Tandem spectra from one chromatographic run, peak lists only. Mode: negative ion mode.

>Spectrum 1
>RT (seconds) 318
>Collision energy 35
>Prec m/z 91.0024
87.7268, 100
87.7241, 93
87.7293, 69
72.1699, 66
64.3161, 66
78.3388, 58

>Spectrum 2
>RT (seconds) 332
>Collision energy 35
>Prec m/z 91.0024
87.7233, 100
62.0368, 54
80.9878, 44
51.5530, 42

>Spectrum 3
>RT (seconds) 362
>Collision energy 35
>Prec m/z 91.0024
87.7260, 100
87.7210, 68
87.9396, 44
53.6616, 37
73.4352, 36
53.4268, 36
55.2132, 36
64.2557, 36
55.8118, 35
76.5770, 35
51.6658, 33
58.6903, 32
50.9099, 30
54.2854, 29

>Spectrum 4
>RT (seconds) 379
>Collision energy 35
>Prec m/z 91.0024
87.7181, 100
62.0471, 83
87.7218, 82
62.0517, 79
80.8400, 69
61.9302, 65
59.4300, 63
79.6840, 61
54.6074, 56

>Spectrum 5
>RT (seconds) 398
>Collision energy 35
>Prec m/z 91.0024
87.7280, 100
87.7222, 81
70.6151, 47
70.5937, 45
54.9147, 38
73.7051, 38
73.4034, 38
52.7720, 37
54.8345, 35

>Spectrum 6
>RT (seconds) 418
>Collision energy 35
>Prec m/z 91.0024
87.7198, 100
87.7252, 66
70.7424, 59
86.6797, 53
50.6265, 51
56.3507, 45
55.0967, 43

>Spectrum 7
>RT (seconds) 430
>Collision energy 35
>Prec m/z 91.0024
87.7213, 100
81.0350, 62
80.6543, 58
71.3403, 55
54.9313, 53
55.7165, 51
58.1592, 51
75.3799, 51
58.6377, 50
79.8914, 49
54.8890, 48
53.2641, 46
51.1301, 42
50.6098, 42

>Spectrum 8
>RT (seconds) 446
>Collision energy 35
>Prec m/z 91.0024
83.0905, 100
72.9097, 81
64.0212, 77
62.0173, 75
53.9890, 72

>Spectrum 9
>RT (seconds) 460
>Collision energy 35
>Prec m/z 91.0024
87.7271, 100
87.7228, 51
56.9400, 28
55.0424, 27

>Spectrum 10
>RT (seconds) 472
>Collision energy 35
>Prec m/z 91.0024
87.7187, 100
87.7247, 88
87.7216, 68
53.6988, 56
82.0629, 54
81.0441, 53
63.8328, 51
72.3038, 49
54.8396, 48
70.4516, 48
54.9729, 47
65.6471, 46
78.5388, 46
71.6203, 45

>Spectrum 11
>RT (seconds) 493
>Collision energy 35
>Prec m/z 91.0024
81.1158, 100
62.0567, 86
54.9545, 77
62.0503, 74

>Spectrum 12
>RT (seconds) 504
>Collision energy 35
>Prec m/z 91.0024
87.7239, 100
87.7197, 68
70.5373, 52
53.3946, 48
61.7857, 46
78.3907, 46
69.0698, 45
77.6513, 43
59.5055, 40
54.3771, 39
70.3958, 38
51.3274, 36

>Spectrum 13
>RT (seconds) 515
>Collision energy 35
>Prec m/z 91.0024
87.7192, 100
87.7228, 91
79.1333, 48
70.6304, 48
70.5359, 44
70.1828, 44
70.4594, 43
62.1617, 43

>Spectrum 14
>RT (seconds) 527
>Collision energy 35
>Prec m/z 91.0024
87.7239, 100
87.7280, 95
66.1018, 75
62.0459, 72
61.9075, 66
67.4820, 63
86.4765, 63
73.7764, 63
76.1308, 61
59.8685, 61
71.2550, 60
57.0236, 59
69.3755, 59
72.3860, 59
56.5760, 53

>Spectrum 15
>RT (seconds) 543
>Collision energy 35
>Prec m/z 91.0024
87.7275, 100
73.6271, 80
63.3183, 76
53.8166, 72
70.6050, 70
67.6123, 68
73.8855, 68
54.4318, 67
51.5123, 67
62.3728, 65

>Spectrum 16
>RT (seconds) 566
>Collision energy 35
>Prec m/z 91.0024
87.7209, 100
87.7235, 48
74.0236, 34
70.3951, 33
81.0134, 32
53.9904, 30
66.4483, 30
54.7328, 30
63.8299, 29
73.7841, 29
57.2503, 29
62.2008, 28
52.5588, 26

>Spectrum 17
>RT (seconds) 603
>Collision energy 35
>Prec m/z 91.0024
87.7238, 100
52.4253, 41
76.7293, 36
77.3516, 36
53.8058, 31
57.7715, 29

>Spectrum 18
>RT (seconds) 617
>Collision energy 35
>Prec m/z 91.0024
87.7276, 100
87.7254, 72
67.4462, 61
62.0472, 58
66.7621, 52
50.7748, 52
68.6399, 49

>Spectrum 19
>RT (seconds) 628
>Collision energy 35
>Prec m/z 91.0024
87.7239, 100
87.7275, 86
83.2090, 50
84.7183, 50
60.7111, 49
81.5905, 48
75.9300, 44
53.4695, 40
57.7925, 40

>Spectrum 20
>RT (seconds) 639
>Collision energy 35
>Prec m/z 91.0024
87.7258, 100
70.6245, 54
76.1837, 52
67.3311, 48
66.7519, 45
70.3882, 41
61.9426, 40

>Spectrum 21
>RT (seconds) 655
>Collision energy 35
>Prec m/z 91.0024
87.7276, 100
81.3605, 94
68.5547, 80
57.5427, 75
61.1544, 75
64.9173, 73
74.1316, 71
66.2791, 69
63.3201, 69
59.0960, 68
52.6991, 65
87.7262, 64
54.4365, 61

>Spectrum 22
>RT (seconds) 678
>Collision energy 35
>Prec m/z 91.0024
87.7296, 100
87.7252, 63
80.1981, 54
59.1511, 52
89.0840, 52
61.5338, 52
59.4094, 50
53.7466, 49
77.9684, 49
57.0642, 48
73.2773, 47
57.6569, 46
57.1430, 46
57.2055, 43

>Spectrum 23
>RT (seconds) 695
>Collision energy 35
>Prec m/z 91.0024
54.9633, 100
78.0690, 98
59.0836, 96
57.0390, 95

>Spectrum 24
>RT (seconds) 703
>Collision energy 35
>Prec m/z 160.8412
160.8413, 100
158.8355, 5
107.1059, 4
105.0561, 4

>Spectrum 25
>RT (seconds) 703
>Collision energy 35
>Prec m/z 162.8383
162.8383, 100
91.8756, 15
131.0773, 11
150.1611, 10
94.0214, 9
94.9383, 9

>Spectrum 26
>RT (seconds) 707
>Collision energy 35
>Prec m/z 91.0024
87.7260, 100
56.1292, 70
59.4995, 67
78.0115, 66
58.2998, 64
56.5536, 63
53.1916, 62
69.1764, 61
65.2834, 60
55.0534, 60
52.3243, 57
66.6295, 56

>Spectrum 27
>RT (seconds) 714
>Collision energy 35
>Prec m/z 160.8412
160.8412, 100
91.8744, 10
158.8020, 10
81.0640, 9
54.9601, 9
90.8600, 8
159.1737, 8
54.9658, 7

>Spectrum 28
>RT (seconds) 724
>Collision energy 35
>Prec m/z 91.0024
87.7289, 100
87.7317, 85
70.5964, 40
62.0556, 36
81.1141, 35
76.3990, 33
53.3832, 31
62.8166, 30
50.9911, 29

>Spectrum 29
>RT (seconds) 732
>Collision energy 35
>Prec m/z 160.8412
160.8413, 100
61.9988, 18
61.0405, 17
155.9625, 17
102.1001, 15
115.0169, 15

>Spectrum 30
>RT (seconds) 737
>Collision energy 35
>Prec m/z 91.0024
87.7244, 100
74.8372, 83
55.0873, 81
87.7204, 79
85.5566, 79
70.7013, 78
60.7121, 75
54.9704, 69
73.8576, 63
51.1934, 56

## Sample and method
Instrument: Thermo Q Exactive Orbitrap
Study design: Metabolite changes in the tectum of Xenopus laevis frogs were profiled after optic nerve crush injury, compared with sham surgery and uninjured controls. Tecta were collected 12 and 27 days after injury, with 3 tecta pooled per sample.
Run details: run type: blank; method: HILIC, negative ion mode
Project: Metabolomic analysis of Axon Regeneration in Xenopus laevis Tectum
